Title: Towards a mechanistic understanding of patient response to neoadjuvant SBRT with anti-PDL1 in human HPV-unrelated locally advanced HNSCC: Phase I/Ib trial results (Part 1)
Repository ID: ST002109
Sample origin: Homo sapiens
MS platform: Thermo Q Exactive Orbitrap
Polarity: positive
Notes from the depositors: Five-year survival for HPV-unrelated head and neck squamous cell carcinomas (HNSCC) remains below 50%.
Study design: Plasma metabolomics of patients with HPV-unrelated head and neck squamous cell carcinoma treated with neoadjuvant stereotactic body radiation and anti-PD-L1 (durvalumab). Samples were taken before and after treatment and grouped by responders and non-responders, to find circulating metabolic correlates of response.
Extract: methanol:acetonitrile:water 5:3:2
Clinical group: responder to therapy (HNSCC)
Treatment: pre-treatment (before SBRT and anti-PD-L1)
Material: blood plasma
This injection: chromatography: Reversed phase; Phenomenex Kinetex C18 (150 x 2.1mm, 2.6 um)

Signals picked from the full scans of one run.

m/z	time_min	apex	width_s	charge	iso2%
120.081	0.05	2.3e4	3	-	-
174.076	0.06	2.1e4	4	-	-
129.055	0.08	1.7e5	5	-	-
156.984	0.09	2.9e4	6	-	-
148.097	0.09	2.8e4	5	-	-
269.247	0.10	2.3e4	6	-	-
100.033	0.11	2.6e4	3	-	-
164.067	0.11	2.6e4	4	-	-
122.097	0.11	2.5e4	2	-	-
163.075	0.11	2.2e4	4	-	-
94.547	0.13	3.1e4	5	-	-
197.117	0.13	2.6e4	5	-	-
539.146	0.13	3.0e4	6	-	-
225.185	0.13	2.9e4	11	-	-
106.050	0.13	2.7e4	6	-	-
204.123	0.13	2.5e4	2	-	-
171.076	0.14	3.0e4	27	-	-
193.122	0.14	2.5e4	4	-	-
199.108	0.14	2.4e4	12	-	-
120.081	0.15	2.4e4	2	-	-
95.050	0.15	2.4e4	4	-	-
237.221	0.15	2.3e4	4	-	-
100.033	0.17	3.0e4	8	-	-
97.515	0.19	3.6e4	6	-	-
163.112	0.19	2.7e4	6	-	-
164.067	0.19	2.7e4	3	-	-
204.123	0.19	2.6e4	8	-	-
126.046	0.19	2.6e4	5	-	-
76.077	0.19	2.5e4	7	-	-
224.128	0.19	2.5e4	8	-	-
129.055	0.20	1.7e5	4	-	-
406.138	0.20	2.7e4	8	-	-
133.101	0.20	2.7e4	21	-	-
139.039	0.20	2.2e4	6	-	-
331.284	0.20	2.2e4	3	-	-
130.159	0.21	3.0e4	13	-	-
106.050	0.21	2.7e4	6	-	-
83.038	0.23	3.7e4	5	-	-
115.070	0.23	2.7e4	7	-	-
125.024	0.23	2.2e4	4	-	-
